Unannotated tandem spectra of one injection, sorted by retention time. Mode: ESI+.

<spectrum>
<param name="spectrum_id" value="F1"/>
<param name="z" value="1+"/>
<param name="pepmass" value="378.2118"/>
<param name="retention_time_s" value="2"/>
<mz_array>85.0772 95.1173 97.0170 99.0894 111.1052 112.9911 115.1075 123.0288 137.0800 139.0332 141.1286 142.0702 157.0428 248.1278 343.1566 359.3708 360.2778 361.1462</mz_array>
<intensity_array>14.9 17.0 56.8 70.7 24.0 38.0 45.1 37.4 13.9 15.0 20.2 17.4 40.3 45.5 24.4 24.2 96.9 100.0</intensity_array>
</spectrum>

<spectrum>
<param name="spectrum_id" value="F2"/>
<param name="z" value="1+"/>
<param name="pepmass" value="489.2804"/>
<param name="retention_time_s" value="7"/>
<mz_array>255.1883 329.1416 359.2016 369.1892 391.0208 401.1285 415.2961 429.1562 431.2618 443.3114 444.4760 445.2744 453.2196 454.2024 470.5756 471.3288 472.2950 480.8275</mz_array>
<intensity_array>11.9 9.6 27.6 20.4 11.5 22.1 11.3 24.4 19.6 10.7 8.9 14.1 14.2 26.2 15.2 100.0 82.6 74.5</intensity_array>
</spectrum>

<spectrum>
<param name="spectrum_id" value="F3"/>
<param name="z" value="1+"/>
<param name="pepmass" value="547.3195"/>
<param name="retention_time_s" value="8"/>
<mz_array>123.1304 311.2874 313.3452 315.2255 359.0085 403.0040 417.2053 427.1489 449.1085 459.2785 470.3055 487.3035 489.2918 503.4273 512.2975 529.1742 530.3122 538.5984</mz_array>
<intensity_array>7.7 31.3 8.3 7.5 9.6 8.8 38.8 18.0 13.1 14.8 10.6 22.9 18.9 9.3 19.8 100.0 35.0 8.5</intensity_array>
</spectrum>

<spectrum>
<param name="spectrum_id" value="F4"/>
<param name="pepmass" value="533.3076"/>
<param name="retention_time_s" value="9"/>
<mz_array>343.1631 345.2125 361.0076 403.2760 413.3119 445.3186 457.3823 459.3857 473.2773 475.2043 489.2752 497.3266 498.3672 514.5492 515.3538 516.2709 521.7133 524.7619</mz_array>
<intensity_array>21.8 15.5 15.5 45.5 24.4 17.4 15.7 26.3 31.8 25.7 17.0 15.1 24.7 22.9 100.0 68.8 17.0 94.4</intensity_array>
</spectrum>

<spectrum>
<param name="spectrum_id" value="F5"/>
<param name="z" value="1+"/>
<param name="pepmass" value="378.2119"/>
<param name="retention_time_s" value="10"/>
<mz_array>97.0571 99.1360 111.1448 115.0831 123.1552 139.1309 141.0842 142.1176 153.1678 157.1233 159.1520 230.9930 248.2293 327.3047 334.3913 343.3479 360.3349 361.2681</mz_array>
<intensity_array>53.5 43.9 24.4 34.2 22.5 14.7 24.1 12.9 9.9 51.3 9.9 16.0 37.0 9.9 9.8 11.0 100.0 56.0</intensity_array>
</spectrum>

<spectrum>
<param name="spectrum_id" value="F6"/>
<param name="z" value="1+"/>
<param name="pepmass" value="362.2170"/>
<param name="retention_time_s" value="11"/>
<mz_array>97.1003 99.1153 101.1330 113.1260 123.1060 137.0679 153.1561 157.1636 215.2072 232.2151 271.0210 285.1468 299.1447 302.1200 317.2351 327.1649 344.4141 345.1489</mz_array>
<intensity_array>16.7 18.3 8.1 17.1 11.0 4.9 4.1 14.8 10.4 5.6 3.9 3.7 4.3 5.3 4.4 9.9 24.9 100.0</intensity_array>
</spectrum>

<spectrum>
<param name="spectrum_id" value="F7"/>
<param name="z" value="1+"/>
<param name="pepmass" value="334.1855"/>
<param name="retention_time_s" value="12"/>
<mz_array>97.1166 99.0782 101.0668 111.0289 115.0311 131.0562 149.1430 153.1976 157.0888 169.0930 171.1586 185.1872 241.1044 274.2338 298.1832 299.1958 316.3221 317.1989</mz_array>
<intensity_array>48.3 16.4 37.4 10.5 22.3 10.0 23.1 10.4 13.8 29.9 24.4 7.2 6.4 16.8 11.2 25.9 64.6 100.0</intensity_array>
</spectrum>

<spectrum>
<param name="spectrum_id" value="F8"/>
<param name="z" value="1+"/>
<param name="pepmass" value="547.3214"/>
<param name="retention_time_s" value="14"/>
<mz_array>123.1200 237.1636 311.2033 357.2458 415.3043 417.2741 427.1935 449.0656 459.3617 471.2497 473.2560 487.1919 489.2647 512.3540 528.7424 529.4202 530.4136 538.8412</mz_array>
<intensity_array>16.4 16.5 22.6 15.3 22.7 66.8 33.6 27.9 20.0 19.4 15.8 31.3 37.7 22.3 39.9 100.0 57.1 18.4</intensity_array>
</spectrum>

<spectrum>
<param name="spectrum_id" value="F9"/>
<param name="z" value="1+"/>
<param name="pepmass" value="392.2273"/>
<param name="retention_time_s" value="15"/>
<mz_array>97.0441 101.0691 111.0147 113.1309 115.0425 123.1427 127.1363 149.0177 157.1464 262.1502 325.2448 329.2633 332.2490 341.2919 356.9637 373.3932 374.2769 375.1619</mz_array>
<intensity_array>21.9 8.4 13.9 17.9 18.8 10.3 10.6 9.9 31.5 8.6 8.9 10.4 9.2 7.4 42.3 15.6 92.8 100.0</intensity_array>
</spectrum>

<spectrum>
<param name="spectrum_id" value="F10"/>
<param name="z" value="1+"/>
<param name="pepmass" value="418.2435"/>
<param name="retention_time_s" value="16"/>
<mz_array>123.0605 271.2775 305.1167 315.2827 319.3159 321.1221 331.2407 345.3391 355.2567 359.1619 373.3625 375.2869 377.2891 383.4442 384.3669 391.0983 401.2184 402.2739</mz_array>
<intensity_array>9.4 6.6 5.6 5.3 5.6 7.4 6.7 7.7 5.2 18.3 9.2 6.1 7.1 17.0 13.3 5.9 100.0 60.7</intensity_array>
</spectrum>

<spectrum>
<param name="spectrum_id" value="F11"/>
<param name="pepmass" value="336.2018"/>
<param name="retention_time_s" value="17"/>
<mz_array>101.0995 115.1503 123.1552 131.1222 137.0916 178.0799 206.2474 222.2255 234.2360 260.2656 276.1191 278.2040 285.1537 290.2962 301.2408 308.2900 318.1953 319.2266</mz_array>
<intensity_array>8.3 12.0 15.5 8.9 7.7 15.1 9.1 15.1 8.0 8.4 10.3 10.9 7.8 9.0 9.9 9.3 100.0 56.6</intensity_array>
</spectrum>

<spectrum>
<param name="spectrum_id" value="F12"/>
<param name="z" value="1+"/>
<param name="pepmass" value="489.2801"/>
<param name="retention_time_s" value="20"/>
<mz_array>269.2419 271.0669 299.1095 303.0923 357.2452 359.2797 369.2570 391.1528 401.1877 415.2088 429.3522 431.2291 443.3217 453.3097 454.2678 471.2957 472.3171 480.8417</mz_array>
<intensity_array>12.1 7.4 7.6 7.8 6.6 8.1 14.8 10.5 12.9 9.2 10.0 18.8 9.9 7.0 13.5 100.0 51.2 47.5</intensity_array>
</spectrum>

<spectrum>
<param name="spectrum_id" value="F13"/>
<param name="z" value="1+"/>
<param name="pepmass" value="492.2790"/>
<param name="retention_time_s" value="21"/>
<mz_array>109.1028 111.0817 113.0743 115.0200 123.0555 125.1292 140.9432 157.0230 248.1813 362.2292 415.3056 429.3419 432.3370 456.4306 457.2234 473.4491 474.4364 475.2342</mz_array>
<intensity_array>13.3 13.8 21.0 14.1 17.9 12.3 15.1 28.1 13.5 60.4 12.8 11.3 31.4 14.1 44.8 14.1 100.0 85.8</intensity_array>
</spectrum>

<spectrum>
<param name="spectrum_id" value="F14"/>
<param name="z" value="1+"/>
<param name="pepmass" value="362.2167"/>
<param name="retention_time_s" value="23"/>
<mz_array>97.0709 99.0418 101.0338 109.1080 113.0576 115.0929 123.0095 139.0249 141.0938 157.0573 215.0489 232.1292 299.2004 326.3091 327.2399 343.1244 344.2330 345.1277</mz_array>
<intensity_array>18.2 22.7 7.6 5.6 17.3 8.1 12.0 6.7 8.7 22.1 5.1 4.6 6.8 5.0 12.2 5.9 22.1 100.0</intensity_array>
</spectrum>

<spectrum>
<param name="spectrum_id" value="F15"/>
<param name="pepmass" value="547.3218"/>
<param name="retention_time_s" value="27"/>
<mz_array>123.0544 237.1944 311.2425 345.2891 357.2045 417.3264 427.0775 447.2238 449.1760 459.2757 470.3794 487.3519 489.4237 511.0789 512.4077 528.6271 529.3265 530.3741</mz_array>
<intensity_array>13.7 21.9 34.2 14.4 16.5 71.5 20.8 15.5 17.9 17.2 13.9 22.2 20.5 16.7 26.4 24.1 100.0 61.7</intensity_array>
</spectrum>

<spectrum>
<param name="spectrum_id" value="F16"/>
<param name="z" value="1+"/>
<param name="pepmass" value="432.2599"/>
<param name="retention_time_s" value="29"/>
<mz_array>113.0708 157.0049 263.1352 303.2157 313.1700 319.2136 345.1231 359.2854 373.1544 375.2788 382.2510 387.3132 389.2489 391.3479 397.3146 398.2520 415.2699 416.2960</mz_array>
<intensity_array>5.9 4.6 4.8 12.5 11.5 6.9 6.6 5.1 7.0 11.2 10.6 10.7 10.4 7.1 20.5 11.6 87.3 100.0</intensity_array>
</spectrum>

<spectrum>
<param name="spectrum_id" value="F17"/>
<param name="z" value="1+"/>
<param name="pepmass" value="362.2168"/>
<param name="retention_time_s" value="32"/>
<mz_array>95.1333 99.0510 101.0901 111.1128 113.1065 115.1101 123.1344 155.0081 157.1608 181.1711 215.1929 232.0827 285.2692 299.2199 302.3159 327.2821 344.3435 345.3220</mz_array>
<intensity_array>3.7 25.0 7.8 10.9 20.9 10.2 7.9 4.3 11.2 7.4 8.1 5.9 4.9 4.7 4.1 14.4 13.4 100.0</intensity_array>
</spectrum>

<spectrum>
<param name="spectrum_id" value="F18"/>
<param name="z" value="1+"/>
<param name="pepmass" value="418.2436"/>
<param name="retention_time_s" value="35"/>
<mz_array>137.0948 275.1088 287.2531 299.0544 317.1873 319.2700 345.1917 357.3388 359.2893 361.1812 363.2490 373.1276 375.3048 377.1577 383.4117 384.2773 401.2256 402.2046</mz_array>
<intensity_array>7.7 6.9 7.1 7.0 5.9 8.0 8.4 6.2 15.7 9.4 6.1 10.2 8.4 6.8 15.2 16.0 100.0 39.4</intensity_array>
</spectrum>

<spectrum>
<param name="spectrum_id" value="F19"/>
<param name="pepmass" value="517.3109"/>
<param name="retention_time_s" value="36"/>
<mz_array>181.1627 197.1230 255.2482 313.1415 329.1706 385.1749 387.3485 397.1791 419.2204 429.4041 441.4328 457.2193 459.3594 481.2863 482.3770 485.4764 499.3308 500.3210</mz_array>
<intensity_array>13.0 16.7 15.1 16.6 10.7 15.9 41.8 25.9 24.2 15.5 13.0 27.1 25.9 10.7 26.4 12.2 100.0 50.1</intensity_array>
</spectrum>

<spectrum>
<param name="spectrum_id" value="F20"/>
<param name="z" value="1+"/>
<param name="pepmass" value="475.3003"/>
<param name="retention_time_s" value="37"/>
<mz_array>99.1187 113.0414 115.0815 123.1022 137.1412 157.0762 181.1462 215.0936 303.2163 346.2505 399.3206 401.2944 416.2157 425.2813 441.2231 457.3730 458.3408 459.2705</mz_array>
<intensity_array>4.5 9.2 3.5 9.1 4.5 6.6 3.8 5.8 3.7 16.0 5.7 4.2 5.2 3.9 23.4 11.3 16.3 100.0</intensity_array>
</spectrum>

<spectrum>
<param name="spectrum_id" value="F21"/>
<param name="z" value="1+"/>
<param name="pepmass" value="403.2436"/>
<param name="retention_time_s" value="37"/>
<mz_array>123.0618 197.1270 255.2396 271.2124 273.2999 283.2082 305.1610 326.2988 329.2948 343.3235 357.3138 358.2959 359.2789 361.3463 367.3354 384.4713 385.2910 386.2911</mz_array>
<intensity_array>9.8 9.8 13.6 12.6 8.1 13.1 9.2 9.2 17.9 17.9 17.5 8.8 11.6 9.7 12.8 17.3 100.0 86.9</intensity_array>
</spectrum>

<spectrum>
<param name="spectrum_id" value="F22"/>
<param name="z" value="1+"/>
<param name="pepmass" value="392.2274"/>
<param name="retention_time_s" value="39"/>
<mz_array>97.0470 99.0301 109.0980 111.1157 113.1106 115.0346 123.0516 139.1022 149.0103 157.0080 169.0822 262.1830 329.2583 341.1949 357.1270 373.3261 374.2443 375.1957</mz_array>
<intensity_array>17.9 26.7 7.8 12.8 26.0 13.9 10.6 8.0 9.9 26.7 7.5 10.3 9.2 11.5 39.4 11.8 71.4 100.0</intensity_array>
</spectrum>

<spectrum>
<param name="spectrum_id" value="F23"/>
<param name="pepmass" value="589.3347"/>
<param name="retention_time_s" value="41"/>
<mz_array>253.0962 273.2202 311.2371 327.2120 399.2321 401.1288 459.3603 469.2735 491.0741 501.4797 513.2768 515.2355 529.3604 531.2938 554.4541 570.4459 571.3195 572.3823</mz_array>
<intensity_array>19.2 25.1 22.6 20.4 27.0 27.9 66.0 32.5 37.8 24.9 30.9 24.6 33.4 30.2 24.5 20.2 100.0 65.3</intensity_array>
</spectrum>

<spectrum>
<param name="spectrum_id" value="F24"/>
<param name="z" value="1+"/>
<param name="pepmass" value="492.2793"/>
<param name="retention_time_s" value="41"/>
<mz_array>111.1298 113.1334 115.0796 123.0468 131.0359 141.0884 157.1767 248.1478 304.2271 362.2025 417.1815 425.3307 432.2431 439.4314 457.1159 473.4802 474.4097 475.2574</mz_array>
<intensity_array>11.1 22.1 15.0 32.1 11.4 11.0 20.5 20.1 10.8 71.5 11.3 13.6 35.5 11.9 46.3 27.2 100.0 92.3</intensity_array>
</spectrum>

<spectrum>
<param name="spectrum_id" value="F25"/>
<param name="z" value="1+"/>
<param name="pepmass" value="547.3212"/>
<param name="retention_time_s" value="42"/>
<mz_array>255.1328 285.2471 311.2571 361.3223 417.3208 427.2821 449.2179 459.2635 470.0792 473.3867 487.2459 489.3353 501.4214 503.3596 512.3671 528.5754 529.3029 530.2984</mz_array>
<intensity_array>12.8 14.0 28.6 12.9 37.6 15.9 19.2 17.6 14.9 11.8 30.0 15.3 12.2 15.2 20.6 17.5 100.0 51.0</intensity_array>
</spectrum>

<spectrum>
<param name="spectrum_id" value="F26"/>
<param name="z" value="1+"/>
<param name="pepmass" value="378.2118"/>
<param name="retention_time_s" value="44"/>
<mz_array>97.0839 99.1223 111.1426 115.0259 121.1080 123.0842 137.1104 141.1349 191.2350 231.2200 248.1802 257.0354 290.2540 327.0505 342.2889 343.1744 360.1779 361.1939</mz_array>
<intensity_array>52.1 56.4 19.7 54.1 8.2 22.9 12.4 52.8 12.4 16.8 42.4 12.1 12.9 8.9 10.5 33.4 100.0 72.2</intensity_array>
</spectrum>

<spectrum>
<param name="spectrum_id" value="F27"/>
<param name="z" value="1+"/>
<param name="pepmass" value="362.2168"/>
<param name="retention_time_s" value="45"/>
<mz_array>97.1126 99.1342 101.1236 113.1491 123.1332 131.1287 137.1504 141.1464 153.1637 157.1162 180.9999 215.1856 232.2383 271.2747 302.2966 327.2927 344.3517 345.2010</mz_array>
<intensity_array>14.5 18.6 10.4 19.6 8.8 4.7 3.8 3.8 4.1 18.5 5.3 4.0 7.1 4.0 6.0 9.9 30.6 100.0</intensity_array>
</spectrum>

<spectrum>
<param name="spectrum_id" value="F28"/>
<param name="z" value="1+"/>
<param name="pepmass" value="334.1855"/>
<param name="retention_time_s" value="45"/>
<mz_array>99.0632 101.1332 109.0613 111.1370 113.0975 115.1171 127.1355 131.1475 149.1665 157.1542 167.1040 169.1145 171.1471 204.2243 246.1203 299.2413 316.2239 317.1870</mz_array>
<intensity_array>24.9 29.5 18.2 15.3 25.0 19.9 8.5 8.4 9.1 29.1 19.3 34.5 31.4 11.7 8.7 8.3 46.3 100.0</intensity_array>
</spectrum>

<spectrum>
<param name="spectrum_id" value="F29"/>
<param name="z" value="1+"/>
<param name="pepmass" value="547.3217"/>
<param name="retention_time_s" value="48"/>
<mz_array>237.2409 303.2084 311.3672 361.2541 415.3974 416.3207 417.2832 427.3083 447.2584 449.1874 459.3414 487.2725 489.3573 511.4829 512.3158 528.6706 529.3521 530.2907</mz_array>
<intensity_array>13.8 14.2 34.0 13.5 12.9 12.2 54.1 22.7 13.0 30.2 16.5 23.2 31.2 13.4 40.7 31.3 100.0 72.5</intensity_array>
</spectrum>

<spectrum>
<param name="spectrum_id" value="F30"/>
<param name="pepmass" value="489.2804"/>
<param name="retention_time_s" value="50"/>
<mz_array>269.1573 319.3243 359.1012 369.1579 373.3974 401.2224 412.2568 415.3613 429.2788 431.2679 443.3201 445.3270 453.3990 454.3704 471.2337 472.3265 478.0625 480.8197</mz_array>
<intensity_array>10.6 8.3 18.2 13.9 6.9 14.5 10.7 7.3 13.2 15.9 10.6 12.2 11.0 16.2 100.0 54.7 8.4 47.4</intensity_array>
</spectrum>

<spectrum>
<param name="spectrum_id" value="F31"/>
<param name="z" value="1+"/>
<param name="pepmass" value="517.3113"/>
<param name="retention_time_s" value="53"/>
<mz_array>237.0534 255.1309 271.1443 311.1233 313.1201 325.2196 327.1686 329.2193 385.2064 387.2406 397.1826 419.2038 443.2585 457.1963 459.3631 482.3311 499.2480 500.2822</mz_array>
<intensity_array>14.2 20.9 13.3 20.1 18.7 13.3 25.3 14.0 25.7 59.3 21.5 24.5 18.3 28.3 34.2 47.4 89.5 100.0</intensity_array>
</spectrum>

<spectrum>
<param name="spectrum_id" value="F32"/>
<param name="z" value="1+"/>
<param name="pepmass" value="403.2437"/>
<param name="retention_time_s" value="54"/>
<mz_array>99.0528 113.0609 197.0073 213.2089 255.2489 271.2070 273.1891 283.2714 315.0778 326.2122 328.2004 329.2076 343.3510 357.1812 367.3338 368.3046 385.2262 386.2801</mz_array>
<intensity_array>7.4 7.5 6.5 7.2 9.2 9.3 10.1 12.5 11.1 6.2 7.5 11.5 13.2 7.9 12.3 10.6 100.0 68.4</intensity_array>
</spectrum>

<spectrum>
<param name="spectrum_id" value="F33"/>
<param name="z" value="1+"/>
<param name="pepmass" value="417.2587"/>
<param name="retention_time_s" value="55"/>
<mz_array>123.1327 211.1317 255.0679 285.1544 287.1622 297.1646 313.2322 319.0648 329.1898 340.1182 357.2446 359.2508 371.2605 372.2917 382.3413 389.2541 399.2879 400.3208</mz_array>
<intensity_array>12.7 6.8 9.3 10.4 11.3 13.5 8.3 14.8 24.9 8.4 14.4 13.4 8.8 7.3 19.4 9.4 87.7 100.0</intensity_array>
</spectrum>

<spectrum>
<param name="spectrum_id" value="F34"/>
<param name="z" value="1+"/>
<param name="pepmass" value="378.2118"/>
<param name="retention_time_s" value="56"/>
<mz_array>84.9433 95.1154 97.0909 99.0375 101.0545 111.1408 113.0191 114.9725 123.0474 141.1659 142.1573 155.1200 157.0942 231.1330 248.1942 343.2529 360.1813 361.2263</mz_array>
<intensity_array>17.8 18.3 65.3 100.0 40.8 22.7 58.5 48.9 46.9 29.0 18.7 22.4 42.9 24.1 56.8 27.1 64.2 86.2</intensity_array>
</spectrum>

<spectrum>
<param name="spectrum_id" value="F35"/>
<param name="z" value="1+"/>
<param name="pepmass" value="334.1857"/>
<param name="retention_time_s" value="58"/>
<mz_array>97.0784 99.0946 101.1154 109.1153 113.0813 115.0530 123.0386 141.0891 148.9973 157.1192 167.1582 169.1680 171.1294 187.1928 215.1940 299.1940 316.2485 317.1301</mz_array>
<intensity_array>22.9 16.2 13.9 9.8 13.9 12.9 9.1 9.1 14.5 14.5 11.6 14.0 26.0 9.9 7.4 13.5 44.9 100.0</intensity_array>
</spectrum>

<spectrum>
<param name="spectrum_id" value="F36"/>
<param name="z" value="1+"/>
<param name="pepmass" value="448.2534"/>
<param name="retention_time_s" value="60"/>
<mz_array>101.0931 109.1131 113.0242 115.1339 123.1438 125.1413 141.1672 157.1348 169.1029 187.2226 204.1155 318.1806 371.3067 397.2790 413.3280 429.4382 430.4153 431.2475</mz_array>
<intensity_array>7.5 10.4 17.8 14.9 12.8 8.4 10.0 17.5 31.5 8.3 9.9 36.7 13.3 7.9 33.0 9.9 21.3 100.0</intensity_array>
</spectrum>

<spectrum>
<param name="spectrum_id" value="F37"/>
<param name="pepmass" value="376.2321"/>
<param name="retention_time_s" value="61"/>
<mz_array>99.1088 111.1260 113.1527 115.0583 123.1237 127.1331 141.1191 153.1374 155.1956 157.0619 169.1888 171.1715 183.1957 299.2610 313.2823 341.1645 358.2356 359.1716</mz_array>
<intensity_array>32.4 9.4 12.4 6.8 8.7 5.0 6.7 4.7 4.0 41.8 9.3 5.1 4.1 5.9 4.5 40.2 24.9 100.0</intensity_array>
</spectrum>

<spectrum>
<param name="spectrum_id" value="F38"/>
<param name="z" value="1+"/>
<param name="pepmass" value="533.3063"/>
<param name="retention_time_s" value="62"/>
<mz_array>271.1299 343.1736 347.3185 360.1743 403.2943 413.2205 417.2483 435.2395 445.3306 457.2372 473.3926 475.2803 487.3736 497.4318 498.3814 515.2468 516.3794 524.9078</mz_array>
<intensity_array>12.8 15.7 9.4 12.7 48.9 14.7 9.6 27.0 13.9 12.7 21.5 16.5 14.8 11.6 31.5 100.0 64.7 53.9</intensity_array>
</spectrum>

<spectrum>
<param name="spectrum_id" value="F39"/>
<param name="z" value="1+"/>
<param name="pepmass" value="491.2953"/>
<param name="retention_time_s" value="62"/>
<mz_array>111.0239 113.1479 115.0875 123.1271 131.1266 139.0290 141.1569 157.0711 248.2422 362.1781 415.0499 417.1732 432.1834 456.3386 457.2097 473.3774 474.3379 475.2388</mz_array>
<intensity_array>22.6 26.8 15.4 25.9 14.2 14.8 16.1 34.9 15.0 73.7 17.0 15.6 36.5 17.8 40.8 20.5 97.4 100.0</intensity_array>
</spectrum>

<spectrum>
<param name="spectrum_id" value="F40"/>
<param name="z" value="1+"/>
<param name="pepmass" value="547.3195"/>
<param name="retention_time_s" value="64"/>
<mz_array>123.1266 237.2722 311.2767 341.1890 417.2212 427.2013 433.2582 449.0968 459.2719 471.4234 487.2227 489.2634 503.3337 511.3554 512.3524 528.6534 529.3193 530.2744</mz_array>
<intensity_array>12.6 10.1 38.3 9.6 44.9 15.6 14.4 20.9 13.0 13.2 14.4 16.5 10.6 10.5 30.6 24.4 100.0 55.4</intensity_array>
</spectrum>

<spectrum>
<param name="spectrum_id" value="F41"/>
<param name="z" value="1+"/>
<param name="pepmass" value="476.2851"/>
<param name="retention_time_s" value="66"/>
<mz_array>99.1315 111.1520 113.1311 115.0674 123.0297 125.1298 137.1516 157.0973 169.0944 171.1662 215.1520 346.3329 399.2819 416.3661 425.3720 441.2408 457.3910 459.2687</mz_array>
<intensity_array>5.2 6.8 14.5 5.3 13.4 5.0 5.3 10.7 5.4 5.0 6.0 18.7 9.1 5.2 5.9 27.8 7.3 100.0</intensity_array>
</spectrum>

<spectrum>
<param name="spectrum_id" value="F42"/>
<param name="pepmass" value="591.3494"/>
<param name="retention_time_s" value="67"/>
<mz_array>269.1914 285.0669 287.1543 325.1568 327.2670 375.2998 401.0931 461.3937 493.1859 503.3154 517.2725 528.1307 531.3756 533.4164 547.3872 556.4458 573.2692 574.3781</mz_array>
<intensity_array>10.6 10.4 9.7 13.0 10.3 12.3 14.7 54.6 29.1 19.8 9.7 10.0 27.4 25.0 14.3 22.1 100.0 35.0</intensity_array>
</spectrum>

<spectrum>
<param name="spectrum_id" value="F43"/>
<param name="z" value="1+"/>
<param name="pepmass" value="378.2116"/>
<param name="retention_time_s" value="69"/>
<mz_array>97.1279 99.0652 101.0933 113.1465 115.0844 123.0668 137.1621 141.1092 142.1599 155.0484 157.1185 231.1879 248.1282 318.1453 342.3668 343.2528 360.2208 361.2234</mz_array>
<intensity_array>51.0 67.5 53.3 53.0 60.5 37.3 15.4 53.4 21.8 18.3 47.1 30.8 46.5 15.4 11.7 12.6 100.0 84.4</intensity_array>
</spectrum>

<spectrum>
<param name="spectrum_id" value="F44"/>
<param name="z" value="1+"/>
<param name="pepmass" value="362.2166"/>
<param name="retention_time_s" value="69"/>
<mz_array>97.0751 101.0930 111.1388 113.0310 115.1380 125.1053 157.0775 169.1517 171.0328 181.1367 232.1581 264.0771 271.2577 285.1252 287.1468 327.2097 344.4037 345.1523</mz_array>
<intensity_array>27.1 12.0 5.9 22.5 8.6 4.1 15.9 6.1 4.0 6.4 5.0 4.1 4.1 7.4 6.9 11.8 32.2 100.0</intensity_array>
</spectrum>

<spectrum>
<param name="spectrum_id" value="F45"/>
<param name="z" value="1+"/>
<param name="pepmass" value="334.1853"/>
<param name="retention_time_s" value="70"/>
<mz_array>99.1225 101.1337 111.1396 113.1364 115.1551 123.1238 141.1273 149.1581 167.1596 169.1664 171.2170 204.2432 257.1497 274.3031 289.2582 299.1421 316.2929 317.1538</mz_array>
<intensity_array>24.3 34.9 22.6 27.7 24.4 15.5 11.4 28.0 21.7 28.7 35.2 13.0 11.7 11.2 9.1 26.9 79.3 100.0</intensity_array>
</spectrum>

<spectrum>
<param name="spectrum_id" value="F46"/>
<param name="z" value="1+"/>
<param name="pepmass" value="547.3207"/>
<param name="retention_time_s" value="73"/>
<mz_array>311.3236 359.2984 361.1436 415.3308 417.2438 427.2045 449.2259 459.3983 473.3303 487.4005 489.1770 501.3813 503.4720 511.3351 512.4053 528.5101 529.3571 530.3997</mz_array>
<intensity_array>17.5 13.6 10.3 11.6 46.8 20.7 20.0 14.7 11.8 22.4 24.3 13.5 13.9 19.2 20.3 19.1 100.0 58.1</intensity_array>
</spectrum>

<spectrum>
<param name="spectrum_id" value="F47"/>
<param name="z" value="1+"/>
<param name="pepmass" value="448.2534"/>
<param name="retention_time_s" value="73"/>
<mz_array>97.0528 99.0519 101.0860 109.0940 113.0669 115.0592 123.0574 141.1125 157.0419 165.1513 169.0368 204.1039 318.2470 371.2395 385.1503 413.2906 430.3896 431.2252</mz_array>
<intensity_array>12.5 28.7 19.1 18.6 17.2 26.4 20.3 15.0 27.5 10.5 41.1 10.0 41.6 21.9 11.3 44.8 47.7 100.0</intensity_array>
</spectrum>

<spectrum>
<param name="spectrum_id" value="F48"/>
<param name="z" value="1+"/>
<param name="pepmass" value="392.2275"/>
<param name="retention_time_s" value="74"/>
<mz_array>99.0385 111.1153 113.0581 115.1296 136.9913 141.1538 157.0365 169.1205 262.1352 325.2361 329.2260 346.3293 348.2243 356.4314 357.1450 373.2977 374.3013 375.2030</mz_array>
<intensity_array>24.5 13.4 29.8 16.4 7.9 8.3 24.3 6.5 11.9 7.0 10.4 7.2 6.7 10.2 28.2 13.2 77.2 100.0</intensity_array>
</spectrum>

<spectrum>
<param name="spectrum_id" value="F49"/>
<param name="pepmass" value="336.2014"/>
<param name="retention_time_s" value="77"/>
<mz_array>99.1260 101.1011 115.1576 123.1254 141.1538 157.0994 164.2089 169.0907 179.2017 222.1994 276.2806 278.2114 282.0571 285.1990 300.2820 301.1806 318.2188 319.1924</mz_array>
<intensity_array>9.2 6.0 5.8 5.6 6.6 5.9 5.9 6.6 8.0 16.6 7.6 9.6 6.8 8.7 9.1 5.8 100.0 47.3</intensity_array>
</spectrum>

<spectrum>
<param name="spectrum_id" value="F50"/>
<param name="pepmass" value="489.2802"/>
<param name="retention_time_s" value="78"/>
<mz_array>123.0399 255.2092 341.2652 357.1651 359.2757 369.1783 391.1306 401.2496 413.3099 415.2043 429.1283 443.2952 445.1980 454.2530 470.3022 471.3014 472.2162 480.8246</mz_array>
<intensity_array>10.1 9.8 10.2 10.9 18.0 10.2 11.5 19.4 9.8 13.0 15.2 11.0 10.8 18.1 12.1 100.0 59.4 52.4</intensity_array>
</spectrum>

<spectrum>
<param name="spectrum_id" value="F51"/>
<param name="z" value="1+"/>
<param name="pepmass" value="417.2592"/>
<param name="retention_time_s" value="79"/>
<mz_array>97.0658 98.9831 109.0278 111.1352 112.9880 123.0251 157.0737 169.1332 181.1055 213.1360 227.1932 341.2300 358.2107 373.0924 383.1747 399.6754 400.3712 401.2252</mz_array>
<intensity_array>8.8 13.8 6.0 5.7 7.0 8.7 8.3 4.8 4.3 4.6 4.1 13.7 5.6 4.7 19.9 6.9 15.2 100.0</intensity_array>
</spectrum>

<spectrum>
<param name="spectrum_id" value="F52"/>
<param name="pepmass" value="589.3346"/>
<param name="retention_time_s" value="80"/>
<mz_array>273.3152 327.1911 343.2997 383.2295 385.0485 399.2376 401.3039 459.2615 469.3027 491.0788 501.2989 515.3852 529.3765 531.3655 553.3124 554.3066 571.2380 572.2753</mz_array>
<intensity_array>18.6 16.7 27.8 17.1 19.6 22.0 17.3 100.0 27.2 40.6 22.5 22.8 55.7 29.0 16.6 52.4 89.4 75.1</intensity_array>
</spectrum>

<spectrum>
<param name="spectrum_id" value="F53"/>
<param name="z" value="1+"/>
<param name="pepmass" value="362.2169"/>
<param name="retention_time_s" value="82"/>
<mz_array>97.1350 99.0212 101.0723 111.0976 113.1190 115.0175 123.0678 125.1356 131.1020 157.1001 181.2075 215.0896 232.2168 285.2268 301.9038 327.1005 344.1943 345.1965</mz_array>
<intensity_array>17.0 21.2 10.5 7.0 15.2 13.1 14.6 4.5 4.6 17.6 4.9 7.9 7.4 4.6 4.9 16.4 22.1 100.0</intensity_array>
</spectrum>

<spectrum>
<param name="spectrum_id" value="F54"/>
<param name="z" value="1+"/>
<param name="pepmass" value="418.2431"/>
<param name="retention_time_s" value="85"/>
<mz_array>99.0941 255.2179 274.9924 289.2010 299.2346 305.1577 319.2484 327.2980 331.2311 355.3642 359.2950 361.1252 373.3768 374.3601 383.3103 384.2799 401.2571 402.2154</mz_array>
<intensity_array>5.2 5.8 5.5 7.3 5.0 5.3 7.9 6.4 10.2 5.6 22.2 10.4 6.9 5.7 9.2 13.6 100.0 39.7</intensity_array>
</spectrum>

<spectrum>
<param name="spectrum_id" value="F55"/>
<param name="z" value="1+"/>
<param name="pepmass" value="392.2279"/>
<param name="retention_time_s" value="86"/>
<mz_array>97.0824 99.0966 111.1151 113.0229 115.0518 123.0865 125.1633 127.1023 141.1199 149.0471 157.0687 167.1518 329.1725 341.2559 357.3258 373.3034 374.2363 375.1416</mz_array>
<intensity_array>22.4 29.4 10.7 26.3 12.2 16.4 12.2 13.5 11.7 9.7 22.5 10.5 12.4 10.6 36.5 11.3 72.6 100.0</intensity_array>
</spectrum>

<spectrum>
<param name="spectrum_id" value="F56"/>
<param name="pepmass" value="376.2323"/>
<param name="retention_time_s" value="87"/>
<mz_array>99.0424 100.9799 111.0289 113.0366 115.1249 123.1140 125.1357 141.1274 157.0617 169.1257 195.0572 229.0351 299.2120 313.2507 316.2512 341.1432 358.2248 359.1973</mz_array>
<intensity_array>43.1 5.3 7.3 10.1 8.9 5.2 5.8 8.3 50.8 6.7 4.1 4.8 8.2 4.2 4.5 47.7 29.1 100.0</intensity_array>
</spectrum>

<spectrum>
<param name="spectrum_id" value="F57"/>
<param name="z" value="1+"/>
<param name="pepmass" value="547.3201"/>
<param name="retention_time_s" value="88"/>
<mz_array>237.2712 311.3311 387.3299 417.1419 427.1959 431.2807 449.0354 459.3690 471.3136 487.2866 489.3221 501.5020 503.4084 511.4238 512.3419 528.4306 529.3405 530.2663</mz_array>
<intensity_array>18.9 52.7 13.2 60.4 27.2 16.1 35.1 17.4 14.4 25.9 20.4 13.1 16.6 18.9 43.9 21.7 100.0 88.6</intensity_array>
</spectrum>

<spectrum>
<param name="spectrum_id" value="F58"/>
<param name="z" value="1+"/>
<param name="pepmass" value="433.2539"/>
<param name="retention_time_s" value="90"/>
<mz_array>99.1044 123.0908 221.2003 303.1814 313.1988 322.8888 333.2542 345.1609 355.3870 358.3659 373.1154 375.2437 387.3585 389.1993 397.1864 398.2384 415.1484 416.1860</mz_array>
<intensity_array>6.3 8.2 6.2 8.5 10.3 7.0 5.8 8.9 7.3 5.8 19.4 11.3 7.4 11.0 15.4 12.5 96.8 100.0</intensity_array>
</spectrum>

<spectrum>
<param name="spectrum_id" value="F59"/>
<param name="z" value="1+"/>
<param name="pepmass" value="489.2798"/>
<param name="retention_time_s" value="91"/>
<mz_array>357.3388 359.2076 369.2337 377.2728 391.1926 401.2438 412.2956 415.2200 429.2907 431.3332 433.3537 443.3788 453.3824 454.2534 470.4982 471.2997 472.2275 480.9152</mz_array>
<intensity_array>13.4 32.3 11.3 11.3 13.1 17.3 11.1 13.5 28.6 19.0 12.5 15.8 14.1 25.5 18.3 97.3 100.0 68.3</intensity_array>
</spectrum>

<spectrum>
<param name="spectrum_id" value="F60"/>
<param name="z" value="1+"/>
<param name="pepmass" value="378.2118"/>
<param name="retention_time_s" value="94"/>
<mz_array>83.0993 98.9918 109.1300 111.1117 113.0792 115.0586 123.0611 125.1112 137.1311 141.0886 142.1495 155.1560 157.0040 248.2322 336.3000 343.2293 360.1643 361.1381</mz_array>
<intensity_array>13.5 73.6 12.8 23.0 35.3 41.2 38.9 14.9 13.9 21.3 12.6 14.3 47.9 46.6 13.9 12.5 82.3 100.0</intensity_array>
</spectrum>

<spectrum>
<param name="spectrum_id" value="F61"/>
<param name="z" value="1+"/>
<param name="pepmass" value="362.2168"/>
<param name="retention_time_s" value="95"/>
<mz_array>95.0947 97.0005 101.1405 111.1212 113.0869 123.0756 141.1772 157.1614 167.1908 171.2141 215.2728 232.2650 271.1496 295.2650 302.3154 327.2037 344.0855 345.1912</mz_array>
<intensity_array>3.9 17.5 9.1 7.9 22.1 9.9 5.5 11.7 4.2 8.1 4.6 7.5 4.3 3.8 5.2 11.5 28.4 100.0</intensity_array>
</spectrum>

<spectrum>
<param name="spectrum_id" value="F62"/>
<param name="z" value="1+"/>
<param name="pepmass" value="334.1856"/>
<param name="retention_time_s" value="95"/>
<mz_array>97.0887 99.1116 101.1261 113.1217 115.1249 123.1190 149.1673 153.1181 155.1976 157.1544 167.1841 169.1794 171.1424 204.2473 298.2995 299.2056 316.3477 317.1377</mz_array>
<intensity_array>16.7 22.4 56.5 19.1 21.3 12.7 14.4 9.3 9.8 13.5 8.2 26.6 35.4 9.1 7.7 10.4 49.0 100.0</intensity_array>
</spectrum>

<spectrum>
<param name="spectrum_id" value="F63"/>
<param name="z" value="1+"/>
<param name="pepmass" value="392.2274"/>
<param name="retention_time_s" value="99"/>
<mz_array>97.0945 99.0953 109.1375 112.9806 115.1405 123.0747 127.1191 149.0455 157.1137 262.2525 329.2175 332.0695 341.2551 356.1839 357.1930 373.2021 374.2328 375.1643</mz_array>
<intensity_array>23.6 26.6 15.1 24.3 18.5 15.3 12.3 13.2 29.7 11.5 10.1 21.7 14.2 10.2 47.1 19.0 88.4 100.0</intensity_array>
</spectrum>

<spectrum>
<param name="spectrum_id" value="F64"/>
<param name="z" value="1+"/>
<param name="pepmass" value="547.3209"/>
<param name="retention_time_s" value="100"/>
<mz_array>123.1315 237.2640 269.1945 303.2487 311.2433 401.2308 417.2373 449.0467 459.3228 471.2791 473.3767 487.1680 489.3017 503.4072 512.2458 528.4042 529.3071 530.2965</mz_array>
<intensity_array>10.9 12.1 11.6 11.5 33.3 14.2 51.4 18.5 13.5 12.3 13.3 28.5 27.8 14.2 37.9 22.6 100.0 60.3</intensity_array>
</spectrum>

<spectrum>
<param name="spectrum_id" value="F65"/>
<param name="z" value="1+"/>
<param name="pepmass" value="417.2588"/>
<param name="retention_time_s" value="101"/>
<mz_array>97.0983 99.1308 111.1100 113.1309 123.1174 127.1394 139.0887 141.1422 157.0328 169.1765 341.2930 355.3383 358.3862 373.2305 382.4550 383.2297 400.1275 401.2305</mz_array>
<intensity_array>7.0 17.5 7.0 11.2 7.5 4.5 4.8 7.5 11.7 9.3 17.6 8.5 7.6 4.7 5.5 26.0 25.4 100.0</intensity_array>
</spectrum>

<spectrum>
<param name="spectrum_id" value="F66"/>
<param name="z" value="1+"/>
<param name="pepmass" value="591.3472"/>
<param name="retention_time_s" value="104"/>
<mz_array>289.2387 347.2764 403.2815 421.2280 461.3635 471.2696 475.3412 491.2979 493.1555 503.3467 515.3522 517.4060 531.2814 533.2248 547.3640 556.4465 573.2633 574.3940</mz_array>
<intensity_array>9.6 14.7 17.7 10.2 55.0 15.4 9.7 11.8 18.9 13.8 11.9 16.1 35.9 33.7 10.4 18.3 100.0 22.2</intensity_array>
</spectrum>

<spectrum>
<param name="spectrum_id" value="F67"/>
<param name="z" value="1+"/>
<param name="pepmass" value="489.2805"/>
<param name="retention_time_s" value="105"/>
<mz_array>255.2159 269.1420 283.2764 359.2889 369.1161 391.1847 401.2479 412.3659 425.3488 429.3558 431.2514 443.2697 445.3700 454.2622 457.4533 471.1946 472.2543 480.8933</mz_array>
<intensity_array>8.7 9.1 8.1 17.0 9.9 13.8 13.7 10.7 9.2 14.5 15.7 10.4 8.1 14.2 9.5 100.0 58.9 53.3</intensity_array>
</spectrum>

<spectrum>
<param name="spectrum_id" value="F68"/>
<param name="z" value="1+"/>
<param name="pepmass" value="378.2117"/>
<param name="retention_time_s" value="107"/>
<mz_array>97.0711 99.1287 101.0409 109.1337 111.0988 115.1343 131.1275 137.1241 141.1245 142.0959 155.1438 157.0318 171.1501 231.0060 248.2277 343.2606 360.3026 361.2142</mz_array>
<intensity_array>37.7 63.8 57.8 16.5 43.5 96.5 16.6 18.1 41.6 30.0 26.9 68.6 15.9 29.1 41.4 34.4 100.0 93.8</intensity_array>
</spectrum>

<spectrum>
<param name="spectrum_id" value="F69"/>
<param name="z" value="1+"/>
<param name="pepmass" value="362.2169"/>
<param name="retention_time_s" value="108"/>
<mz_array>95.0834 97.0848 99.0306 101.1331 111.1262 113.0890 115.1002 123.1147 136.9844 141.1736 157.1512 181.1108 218.2534 232.1843 299.1408 327.3106 343.9917 345.1365</mz_array>
<intensity_array>5.7 19.0 27.3 11.7 10.0 21.0 10.3 12.9 3.7 4.5 17.3 8.5 4.3 7.2 4.4 17.9 25.6 100.0</intensity_array>
</spectrum>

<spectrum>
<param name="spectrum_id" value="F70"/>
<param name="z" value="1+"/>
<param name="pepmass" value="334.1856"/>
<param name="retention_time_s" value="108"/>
<mz_array>97.1000 99.1269 101.0757 109.0918 111.0593 113.0617 137.1441 149.1679 157.1457 169.1783 171.1956 187.1754 204.1659 271.2393 274.2939 299.0880 316.2724 317.2016</mz_array>
<intensity_array>40.1 42.8 42.3 24.5 19.1 21.6 11.8 27.7 20.1 26.3 45.2 14.5 17.0 10.8 14.5 24.7 73.1 100.0</intensity_array>
</spectrum>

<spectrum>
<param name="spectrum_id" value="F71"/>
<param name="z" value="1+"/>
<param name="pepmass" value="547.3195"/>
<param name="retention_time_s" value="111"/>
<mz_array>303.2440 311.2428 341.2218 343.2491 405.3593 417.3692 427.1842 449.1164 459.3582 473.4148 487.3297 489.4185 503.4044 511.4527 512.2881 528.6262 529.4449 530.3867</mz_array>
<intensity_array>11.9 22.6 12.2 12.3 13.4 50.2 28.1 23.5 21.4 15.0 38.5 23.6 11.7 20.2 29.4 24.8 100.0 56.8</intensity_array>
</spectrum>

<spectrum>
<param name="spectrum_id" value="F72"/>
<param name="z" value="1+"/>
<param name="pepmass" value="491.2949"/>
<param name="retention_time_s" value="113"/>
<mz_array>111.0703 113.1111 123.0896 131.0479 137.1440 139.1546 157.0993 169.2097 319.3068 362.2128 415.2500 432.2752 433.3777 456.2528 457.3467 474.4062 475.3076 483.8431</mz_array>
<intensity_array>26.8 35.5 28.8 15.7 12.5 16.2 17.9 15.1 19.2 69.3 19.0 41.4 13.6 18.2 46.4 87.3 100.0 12.5</intensity_array>
</spectrum>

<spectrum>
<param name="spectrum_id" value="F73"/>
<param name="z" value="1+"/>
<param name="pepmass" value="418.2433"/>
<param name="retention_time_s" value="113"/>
<mz_array>99.0438 113.0588 123.0417 123.0803 137.0968 161.0514 176.0225 207.8639 240.7574 244.0028 281.3016 361.1518 364.7310</mz_array>
<intensity_array>100.0 49.6 54.6 65.6 62.0 45.8 47.1 40.8 46.6 43.7 42.7 47.1 39.1</intensity_array>
</spectrum>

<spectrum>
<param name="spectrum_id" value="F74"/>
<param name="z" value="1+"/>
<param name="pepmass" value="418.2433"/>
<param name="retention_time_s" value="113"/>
<mz_array>123.1599 191.2123 233.1923 275.1802 299.1997 305.3247 318.9677 320.9527 342.2287 345.0565 359.1421 361.2641 363.0924 373.2108 383.3290 384.2503 401.1942 402.2793</mz_array>
<intensity_array>6.8 5.4 6.4 5.4 5.5 6.6 8.5 7.6 8.7 5.8 17.8 6.4 9.0 8.0 12.8 9.7 100.0 48.5</intensity_array>
</spectrum>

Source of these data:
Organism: Homo sapiens
Instrument: LTQ Orbitrap Velos
Preparation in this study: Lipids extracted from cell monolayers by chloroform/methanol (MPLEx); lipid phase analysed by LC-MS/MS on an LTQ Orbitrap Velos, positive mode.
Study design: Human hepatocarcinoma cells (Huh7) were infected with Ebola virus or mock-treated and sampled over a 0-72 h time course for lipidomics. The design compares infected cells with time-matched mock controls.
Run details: time: 8 h; material: hepatocarcinoma cell line cells; extract: chloroform/methanol lipid phase (MPLEx); treatment: Ebola virus infection; method: lipidomics LC-MS/MS positive mode, LTQ Orbitrap Velos
Title: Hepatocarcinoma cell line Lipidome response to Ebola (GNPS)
